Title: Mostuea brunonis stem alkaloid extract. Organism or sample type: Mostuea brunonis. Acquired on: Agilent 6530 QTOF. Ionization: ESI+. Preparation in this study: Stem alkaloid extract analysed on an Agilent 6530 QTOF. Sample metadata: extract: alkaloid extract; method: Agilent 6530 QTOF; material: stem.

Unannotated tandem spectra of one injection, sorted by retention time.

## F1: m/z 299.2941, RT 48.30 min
(288.1119, 15)
(288.0556, 54)
(256.9285, 16)
(256.8428, 100)
(238.9094, 22)
(169.1280, 25)
(156.9795, 59)
(154.8874, 66)
(145.9277, 16)
(139.8589, 67)

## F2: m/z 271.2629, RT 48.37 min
(222.8377, 12)
(211.9467, 59)
(183.9184, 23)
(154.9214, 22)
(143.9395, 24)
(142.9373, 42)
(141.9567, 12)
(115.9354, 15)
(102.0700, 32)
(102.0432, 100)

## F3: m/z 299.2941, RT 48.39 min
(274.2007, 32)
(189.9258, 12)
(178.8938, 18)
(171.8288, 16)
(158.9136, 100)
(157.0981, 40)
(154.8838, 45)
(144.0329, 12)
(141.9412, 27)
(141.1560, 21)

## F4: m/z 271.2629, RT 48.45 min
(229.1960, 52)
(212.0591, 19)
(184.9208, 30)
(184.0266, 44)
(144.0763, 100)
(137.8738, 45)
(115.0510, 23)
(114.9641, 20)
(104.0789, 29)
(103.0772, 79)

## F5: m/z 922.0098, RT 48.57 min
(790.9783, 46)
(736.5358, 63)
(566.9635, 100)
(562.4089, 72)
(495.5795, 50)
(454.9398, 50)
(398.4109, 44)
(389.4039, 37)
(389.3734, 48)
(279.9856, 46)

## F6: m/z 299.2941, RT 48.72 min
(282.1011, 5)
(264.9172, 100)
(250.1384, 19)
(205.1274, 6)
(204.9261, 9)
(204.8438, 49)
(197.9494, 9)
(197.8685, 72)
(162.8310, 85)

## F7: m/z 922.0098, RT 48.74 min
(806.7867, 16)
(658.9628, 19)
(644.5307, 18)
(540.4813, 21)
(431.9521, 26)
(349.9796, 100)
(330.9563, 19)
(321.9394, 38)
(217.0351, 29)
(141.8586, 45)

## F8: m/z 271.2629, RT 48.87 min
(256.9562, 8)
(228.9483, 100)
(211.9919, 14)
(211.9466, 64)
(197.8889, 12)
(170.8802, 9)
(144.0743, 14)
(141.9449, 10)
(138.9093, 45)
(114.9413, 17)

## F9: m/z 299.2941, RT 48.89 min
(201.9093, 37)
(175.9805, 6)
(175.9010, 31)
(174.9615, 5)
(174.8985, 6)
(170.9092, 17)
(170.8644, 100)
(155.0877, 6)
(155.0267, 15)
(143.1572, 14)

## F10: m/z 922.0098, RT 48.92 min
(915.7397, 14)
(833.6055, 11)
(726.0994, 7)
(610.0133, 14)
(511.3182, 19)
(432.6545, 7)
(250.9103, 29)
(212.9523, 41)
(204.1561, 10)
(204.0797, 100)

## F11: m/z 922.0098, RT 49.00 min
(722.5872, 28)
(705.7512, 17)
(687.8185, 35)
(678.9766, 18)
(376.2968, 32)
(259.9421, 24)
(229.9438, 27)
(224.9277, 34)
(180.9357, 97)
(111.9730, 100)

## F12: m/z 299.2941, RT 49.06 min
(285.3384, 5)
(200.1504, 12)
(175.1127, 7)
(174.9987, 100)
(169.9847, 8)
(169.9436, 24)
(152.0451, 5)
(151.9487, 13)
(148.0857, 13)
(144.1158, 4)

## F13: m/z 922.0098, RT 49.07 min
(828.0968, 100)
(822.5863, 53)
(725.3505, 81)
(696.4655, 33)
(514.2509, 61)
(320.9955, 33)
(320.9243, 78)
(270.1497, 45)
(175.8241, 33)
(132.9947, 60)

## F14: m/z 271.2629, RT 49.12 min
(213.8205, 32)
(212.9481, 32)
(203.7860, 16)
(193.0887, 29)
(174.0117, 91)
(147.9588, 26)
(144.9375, 100)
(117.0850, 13)
(105.0620, 72)
(103.0772, 80)

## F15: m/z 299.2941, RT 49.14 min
(239.8659, 21)
(237.2962, 5)
(237.2607, 13)
(143.1210, 5)
(143.0816, 27)
(135.9977, 15)
(121.1554, 9)
(121.0962, 43)
(103.1320, 9)
(103.0723, 100)

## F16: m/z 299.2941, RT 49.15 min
(278.7017, 7)
(220.9023, 9)
(217.7572, 5)
(167.9671, 9)
(128.1218, 4)
(127.1376, 5)
(127.0545, 46)
(114.9047, 23)
(104.1075, 9)
(104.0521, 100)

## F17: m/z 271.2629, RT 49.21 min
(209.1268, 17)
(202.8983, 43)
(184.9068, 20)
(158.8909, 13)
(142.9694, 15)
(118.0886, 64)
(117.1226, 14)
(117.0854, 100)
(109.0975, 15)
(107.0831, 14)

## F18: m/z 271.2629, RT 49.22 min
(267.0923, 6)
(241.9392, 7)
(204.0603, 6)
(197.8929, 6)
(169.0243, 14)
(168.9895, 19)
(168.9391, 100)
(166.9828, 5)
(153.8844, 13)
(142.9344, 35)

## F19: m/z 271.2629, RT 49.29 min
(244.1473, 20)
(244.1046, 36)
(212.9380, 28)
(209.9469, 19)
(171.8629, 49)
(158.9151, 24)
(142.9342, 33)
(111.0797, 55)
(103.0731, 100)
(101.0547, 40)

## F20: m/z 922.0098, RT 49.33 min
(790.9863, 34)
(789.9908, 61)
(749.4059, 74)
(679.9603, 24)
(677.9929, 9)
(596.1838, 18)
(487.8561, 10)
(342.1461, 14)
(342.1055, 29)
(147.0652, 100)

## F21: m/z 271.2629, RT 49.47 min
(211.9507, 13)
(209.7710, 5)
(170.8628, 95)
(167.9879, 16)
(167.9396, 100)
(152.9695, 5)
(145.9499, 24)
(142.9615, 16)
(142.9425, 19)

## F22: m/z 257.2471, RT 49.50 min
(229.9477, 31)
(222.2201, 11)
(211.9471, 30)
(209.8780, 64)
(209.7943, 23)
(203.0802, 52)
(201.9683, 17)
(201.9045, 51)
(188.9410, 50)
(105.0680, 100)

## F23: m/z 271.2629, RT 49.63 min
(253.9600, 68)
(229.9547, 15)
(228.9460, 10)
(211.9534, 40)
(181.8883, 18)
(178.8940, 11)
(167.9362, 27)
(139.9115, 14)
(120.8876, 29)
(107.0780, 100)

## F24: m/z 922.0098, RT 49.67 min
(922.0211, 20)
(819.4633, 41)
(790.9822, 33)
(584.7255, 23)
(584.6473, 100)
(440.9271, 21)
(277.9160, 23)
(226.9523, 36)
(133.1266, 19)
(133.0619, 23)

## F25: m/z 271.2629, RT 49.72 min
(184.0292, 39)
(157.9139, 16)
(143.1898, 8)
(143.1633, 13)
(142.9575, 22)
(115.9377, 100)
(114.9707, 6)
(114.9005, 77)
(107.0568, 11)
(107.0268, 8)

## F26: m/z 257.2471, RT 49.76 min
(250.1212, 8)
(237.9926, 13)
(215.0625, 20)
(169.8638, 100)
(139.8939, 15)
(139.8688, 43)
(127.8661, 13)
(118.0706, 23)
(114.0453, 15)
(102.9558, 30)

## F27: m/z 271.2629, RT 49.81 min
(262.2969, 11)
(214.7992, 15)
(211.8804, 19)
(208.1632, 12)
(186.8360, 81)
(181.9270, 10)
(168.9330, 100)
(141.0664, 63)
(107.9844, 10)
(107.9348, 85)

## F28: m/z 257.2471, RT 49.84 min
(241.9955, 37)
(226.9353, 72)
(191.1014, 45)
(173.0428, 91)
(170.9071, 31)
(170.8672, 65)
(147.0724, 55)
(139.1100, 100)
(116.0890, 62)
(116.0627, 94)

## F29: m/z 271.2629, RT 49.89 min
(243.3034, 6)
(229.9470, 38)
(228.9432, 11)
(145.0640, 10)
(142.9361, 22)
(132.0920, 17)
(109.0991, 100)
(105.1146, 5)
(105.0327, 38)
(104.1240, 10)

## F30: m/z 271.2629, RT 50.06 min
(261.7675, 10)
(248.1251, 15)
(212.9453, 14)
(211.9975, 6)
(211.9461, 22)
(202.7993, 10)
(198.9327, 6)
(198.8882, 20)
(134.0592, 6)
(109.0976, 100)

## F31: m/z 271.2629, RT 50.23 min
(231.9232, 25)
(229.9385, 31)
(213.9483, 18)
(212.9403, 100)
(188.0210, 9)
(141.9452, 27)
(134.0985, 18)
(109.9867, 19)
(107.0901, 17)
(104.0770, 27)

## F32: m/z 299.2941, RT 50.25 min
(275.7404, 5)
(262.7782, 9)
(198.1929, 4)
(171.9259, 8)
(165.1853, 8)
(165.0675, 100)
(151.8468, 5)

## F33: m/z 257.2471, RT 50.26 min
(185.1366, 42)
(174.0023, 6)
(156.0687, 17)
(155.9957, 23)
(143.0387, 9)
(142.9391, 100)
(118.1299, 7)
(118.0961, 29)

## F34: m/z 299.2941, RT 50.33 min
(227.0034, 28)
(226.9719, 100)
(226.9175, 23)
(212.9651, 37)
(171.9406, 12)
(171.0271, 13)
(164.9110, 6)
(164.8646, 14)
(134.8892, 22)
(107.0847, 23)

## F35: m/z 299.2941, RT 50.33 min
(170.9601, 14)
(170.8653, 59)
(167.9364, 12)
(158.9294, 23)
(152.9103, 72)
(143.8557, 31)
(142.9443, 20)
(132.1284, 19)
(132.0924, 100)
(127.8832, 93)

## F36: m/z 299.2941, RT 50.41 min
(240.8671, 40)
(222.8763, 37)
(212.9732, 14)
(212.9408, 22)
(132.9020, 35)
(131.0047, 13)
(130.9603, 58)
(120.1492, 14)
(113.0844, 48)
(103.0769, 100)

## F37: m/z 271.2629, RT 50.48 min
(255.9475, 28)
(247.3068, 31)
(212.9412, 31)
(211.9484, 16)
(191.8477, 17)
(174.9687, 31)
(168.9306, 100)
(167.0238, 70)
(129.0217, 40)
(117.0879, 88)

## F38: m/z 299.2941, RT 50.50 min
(194.0849, 5)
(193.9115, 33)
(191.0631, 35)
(148.8939, 5)
(113.0716, 8)
(102.0937, 7)
(102.0449, 100)

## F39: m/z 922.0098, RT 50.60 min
(863.5290, 20)
(790.9872, 100)
(677.9854, 22)
(544.9891, 22)
(543.9586, 31)
(434.8846, 50)
(258.8829, 14)
(212.8833, 17)
(196.9753, 29)
(122.0465, 15)

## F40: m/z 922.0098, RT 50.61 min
(717.8610, 56)
(660.9619, 21)
(433.9407, 18)
(423.4106, 100)
(402.7012, 34)
(386.7086, 16)
(371.9467, 33)
(364.1088, 19)
(340.9208, 22)
(251.0201, 13)

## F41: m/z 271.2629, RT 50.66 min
(229.0549, 10)
(225.9908, 11)
(221.1977, 10)
(209.9489, 52)
(184.0007, 100)
(144.9512, 82)
(143.0787, 27)
(141.9799, 33)
(135.8940, 14)
(135.8463, 19)

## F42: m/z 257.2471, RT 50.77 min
(196.9743, 31)
(195.8910, 53)
(180.8968, 32)
(144.8651, 100)
(142.9350, 29)
(140.9313, 19)
(130.0734, 33)
(109.0980, 12)
(109.0758, 42)
(106.0755, 30)

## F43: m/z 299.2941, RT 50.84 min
(254.8846, 58)
(245.8511, 79)
(184.0403, 9)
(166.0234, 12)
(165.9742, 8)
(165.9002, 34)
(165.8683, 100)
(153.8776, 12)
(105.0926, 14)
(103.0752, 84)

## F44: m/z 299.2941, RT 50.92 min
(264.8861, 30)
(224.8231, 43)
(184.1288, 47)
(178.0088, 22)
(170.9196, 12)
(170.8656, 56)
(128.9003, 21)
(128.8681, 46)
(109.0936, 32)
(103.0771, 100)
